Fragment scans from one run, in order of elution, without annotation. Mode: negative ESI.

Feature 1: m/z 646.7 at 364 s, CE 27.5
390.4 (100), 627.6 (90), 616.7 (82), 365.4 (60), 628.6 (58), 614.7 (34), 617.7 (33), 364.4 (29), 391.4 (26), 406.5 (22), 629.6 (20), 263.3 (18), 392.5 (13), 366.4 (13), 615.6 (12), 347.4 (12), 253.3 (10), 598.7 (10)

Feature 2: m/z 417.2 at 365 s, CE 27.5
343.2 (100), 325.2 (43)

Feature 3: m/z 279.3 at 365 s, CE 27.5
261.2 (100), 262.2 (17), 234.2 (9), 260.5 (9), 243.3 (6), 279.3 (5), 259.1 (4)

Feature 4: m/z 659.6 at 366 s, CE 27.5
627.6 (100), 365.2 (62), 628.7 (43), 598.5 (28), 641.8 (26), 630.7 (25), 642.7 (23), 406.5 (16), 279.4 (16), 616.5 (13), 366.3 (12), 641.1 (10), 282.2 (10), 281.2 (8), 617.4 (8), 404.4 (7), 378.5 (7), 280.6 (6)

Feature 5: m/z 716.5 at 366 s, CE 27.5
281.2 (100), 255.2 (31), 627.6 (26), 452.3 (17), 282.3 (16), 659.6 (6)

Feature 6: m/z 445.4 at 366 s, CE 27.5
313.2 (100), 415.4 (30), 314.4 (22), 427.3 (13), 416.3 (11), 191.0 (9), 295.2 (4), 331.2 (4), 428.5 (4)

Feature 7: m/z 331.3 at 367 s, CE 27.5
313.3 (100), 314.2 (25), 331.2 (5)

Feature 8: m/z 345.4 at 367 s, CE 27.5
313.3 (100), 314.3 (20), 331.2 (5)

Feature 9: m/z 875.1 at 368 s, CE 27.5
741.7 (100), 742.7 (54), 743.7 (21)

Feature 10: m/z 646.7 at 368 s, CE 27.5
627.6 (100), 390.5 (79), 616.7 (68), 628.6 (48), 365.4 (36), 364.4 (29), 617.6 (26), 614.6 (25), 629.7 (23), 391.4 (21), 263.2 (19), 406.4 (16), 615.8 (13), 347.4 (12), 366.4 (11), 253.1 (10), 598.7 (10), 392.4 (9)

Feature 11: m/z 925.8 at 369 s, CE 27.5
837.6 (100), 836.9 (85), 663.3 (56), 487.3 (13), 664.2 (13), 838.5 (12), 863.7 (9), 903.4 (7), 904.1 (5), 494.2 (5)

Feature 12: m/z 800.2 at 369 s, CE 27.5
738.5 (100), 737.5 (42), 756.6 (38), 474.4 (16), 755.4 (14), 595.3 (12), 740.5 (10), 594.4 (10), 562.1 (9), 736.4 (8), 479.5 (7), 783.7 (7), 781.7 (7), 281.3 (6), 478.7 (6), 501.1 (6), 741.6 (6), 742.4 (5)

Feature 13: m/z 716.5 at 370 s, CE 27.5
281.2 (100), 255.2 (35), 452.3 (16), 282.3 (11), 627.7 (9)

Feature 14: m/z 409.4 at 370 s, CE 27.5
335.2 (100), 336.3 (25), 391.2 (20), 392.3 (6), 352.3 (5)

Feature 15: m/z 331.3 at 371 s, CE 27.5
313.3 (100), 314.2 (17)

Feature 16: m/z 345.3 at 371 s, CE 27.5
313.4 (100), 314.4 (21), 331.4 (5)

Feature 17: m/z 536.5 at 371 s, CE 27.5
506.5 (100), 336.4 (92), 311.4 (54), 310.3 (46), 504.6 (33), 507.6 (31), 337.3 (19), 352.3 (18), 505.7 (16), 207.1 (16), 488.5 (14), 293.4 (13), 312.4 (6), 518.6 (6), 308.4 (5), 489.6 (4), 353.4 (4), 181.1 (4)

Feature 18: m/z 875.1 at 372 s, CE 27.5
741.6 (100), 742.7 (56), 743.7 (27)

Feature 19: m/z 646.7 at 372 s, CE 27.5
627.6 (100), 390.4 (64), 616.6 (51), 628.6 (50), 365.4 (31), 629.7 (24), 391.4 (24), 364.3 (23), 614.5 (21), 617.7 (18), 263.1 (12), 615.8 (12), 406.4 (12), 392.5 (9), 598.6 (7), 347.3 (7), 366.4 (7), 253.2 (7)

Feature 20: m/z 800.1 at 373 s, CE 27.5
738.4 (100), 737.7 (65), 562.2 (29), 781.8 (22), 736.7 (18), 756.4 (18), 594.3 (12), 740.6 (11), 536.1 (10), 475.3 (9), 769.3 (9), 782.6 (9), 474.3 (8), 767.5 (7), 666.7 (6), 716.2 (6), 708.7 (6), 742.6 (6)

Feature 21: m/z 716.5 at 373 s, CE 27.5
281.3 (100), 255.2 (35), 452.3 (17), 282.4 (11), 627.6 (9)

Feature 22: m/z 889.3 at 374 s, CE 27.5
740.6 (100), 741.7 (59), 767.7 (53), 708.4 (38), 826.6 (31), 726.4 (28), 766.6 (25), 564.5 (20), 311.4 (17), 727.5 (16), 768.6 (13), 709.4 (10), 827.6 (10), 339.4 (9), 825.4 (8), 828.7 (8), 565.5 (7), 811.5 (7)

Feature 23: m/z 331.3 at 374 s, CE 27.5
313.4 (100), 314.3 (19), 331.3 (4)

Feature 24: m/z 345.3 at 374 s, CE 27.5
313.3 (100), 314.3 (23), 331.3 (4)

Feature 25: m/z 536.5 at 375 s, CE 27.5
336.3 (100), 506.5 (92), 311.3 (62), 310.3 (38), 504.6 (35), 507.6 (29), 337.3 (21), 352.3 (20), 207.1 (18), 505.6 (18), 488.5 (16), 293.4 (14), 312.4 (8), 518.5 (6), 353.5 (5), 181.2 (4), 489.5 (4)

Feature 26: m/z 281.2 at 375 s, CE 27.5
263.3 (100), 281.4 (99), 262.4 (41), 264.3 (28), 237.0 (24), 261.4 (12), 212.8 (8), 260.2 (7), 127.0 (7), 265.4 (6), 245.3 (5), 161.9 (5)

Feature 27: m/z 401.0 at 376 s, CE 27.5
400.9 (100), 294.9 (84)

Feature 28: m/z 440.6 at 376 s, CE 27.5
400.9 (100), 378.8 (10), 334.9 (7), 401.9 (5)

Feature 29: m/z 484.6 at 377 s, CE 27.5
440.9 (100), 400.9 (8)

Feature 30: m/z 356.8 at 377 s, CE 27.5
294.8 (100), 312.5 (79), 311.0 (19), 313.2 (6), 311.8 (4)

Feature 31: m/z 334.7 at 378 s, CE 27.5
294.9 (100)

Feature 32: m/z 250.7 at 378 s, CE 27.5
206.7 (100), 188.9 (27), 205.9 (15), 205.0 (11), 234.0 (9), 235.1 (6), 179.2 (6), 220.3 (4)

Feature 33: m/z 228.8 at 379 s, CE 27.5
189.0 (100), 185.0 (18), 184.4 (10)

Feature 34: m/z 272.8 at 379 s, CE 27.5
228.9 (100)

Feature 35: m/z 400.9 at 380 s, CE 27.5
400.9 (100), 294.9 (85), 378.0 (4), 296.0 (4)

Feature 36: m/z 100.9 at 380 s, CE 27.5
100.9 (100), 56.9 (20)

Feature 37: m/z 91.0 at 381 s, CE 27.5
90.9 (100), 59.1 (6), 70.9 (5), 89.0 (4)

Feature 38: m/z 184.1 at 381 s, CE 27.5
139.0 (100), 165.0 (57), 88.9 (48), 166.0 (12), 108.9 (11), 137.0 (9), 154.9 (9), 140.0 (8), 111.0 (7), 113.0 (6), 150.7 (6), 125.2 (5), 167.3 (5), 93.0 (5), 153.0 (5), 68.9 (4), 123.8 (4)

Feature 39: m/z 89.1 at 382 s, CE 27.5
88.8 (100), 87.0 (1), 70.9 (1)

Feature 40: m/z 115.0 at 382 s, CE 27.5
115.0 (100), 70.9 (6), 97.0 (2)

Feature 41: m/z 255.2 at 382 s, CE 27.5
236.9 (100), 255.1 (29), 238.0 (7), 210.9 (6), 235.9 (6)

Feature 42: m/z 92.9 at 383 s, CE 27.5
93.0 (100)

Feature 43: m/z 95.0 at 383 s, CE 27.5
94.9 (100), 94.0 (8)

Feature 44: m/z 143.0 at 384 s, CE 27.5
143.0 (100), 98.9 (5), 124.9 (3), 113.0 (2), 113.9 (1), 101.9 (1), 80.9 (1), 112.0 (1), 106.1 (1), 120.1 (1)

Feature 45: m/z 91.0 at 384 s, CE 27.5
91.1 (100), 71.0 (8), 58.9 (6), 88.9 (5)

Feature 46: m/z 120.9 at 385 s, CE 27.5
121.0 (100), 76.9 (2)

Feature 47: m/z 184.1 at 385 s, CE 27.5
165.0 (100), 139.1 (74), 89.0 (67), 140.1 (30), 109.1 (26), 101.0 (23), 140.9 (21), 167.1 (18), 125.0 (16), 57.0 (13), 97.1 (12), 113.1 (9), 93.2 (9), 69.1 (8), 126.5 (6), 94.8 (5), 116.8 (5), 136.2 (5)

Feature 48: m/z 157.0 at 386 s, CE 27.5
157.1 (100), 113.0 (8), 139.1 (4), 70.9 (1), 120.1 (1), 111.1 (1), 100.9 (1)

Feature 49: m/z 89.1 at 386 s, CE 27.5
88.9 (100), 71.1 (1)

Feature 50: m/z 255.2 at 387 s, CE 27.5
236.9 (100), 254.9 (14), 235.9 (8), 211.1 (6), 237.9 (6)

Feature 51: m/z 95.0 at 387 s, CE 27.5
94.9 (100), 94.0 (5)

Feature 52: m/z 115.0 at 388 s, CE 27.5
114.9 (100), 70.8 (2), 97.0 (1)

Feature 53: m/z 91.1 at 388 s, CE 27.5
90.9 (100), 59.0 (5), 70.9 (5), 89.0 (2)

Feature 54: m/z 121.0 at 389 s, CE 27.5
120.9 (100), 77.0 (4), 101.1 (1)

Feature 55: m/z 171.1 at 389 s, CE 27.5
171.1 (100), 127.1 (30), 153.0 (22), 126.1 (10), 153.8 (5), 125.1 (4), 78.9 (4), 108.9 (4), 99.0 (2), 133.9 (2), 142.9 (1), 101.9 (1), 100.8 (1)

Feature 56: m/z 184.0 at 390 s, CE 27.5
139.1 (100), 165.0 (95), 89.0 (63), 140.0 (18), 155.1 (18), 109.0 (17), 166.1 (16), 125.0 (16), 156.9 (14), 121.1 (12), 93.1 (12), 140.8 (11), 137.0 (11), 113.0 (10), 68.9 (10), 101.1 (9), 57.0 (6), 175.4 (5)

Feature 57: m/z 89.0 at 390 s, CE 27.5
88.9 (100)

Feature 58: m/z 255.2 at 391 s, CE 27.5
236.9 (100), 237.7 (10), 246.1 (6), 235.8 (6)

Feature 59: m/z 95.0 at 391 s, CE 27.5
94.9 (100)

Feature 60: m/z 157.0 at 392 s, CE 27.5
157.0 (100), 113.2 (4), 139.0 (3), 112.4 (1), 128.0 (1), 99.0 (1), 127.1 (1), 100.9 (1), 61.1 (1), 125.0 (1)

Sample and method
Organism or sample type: Rattus norvegicus
Instrument: Thermo Q Exactive Orbitrap
Study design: Study of cerebral metabolite pools in rat brain after acute cocaine injection and after withdrawal following repeated cocaine, compared with controls.
Material: brain tissue
Method: negative mode, reversed phase C18-PFP
Sample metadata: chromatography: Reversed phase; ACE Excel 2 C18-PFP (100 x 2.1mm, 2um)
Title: Cocaine administration and withdrawal
Repository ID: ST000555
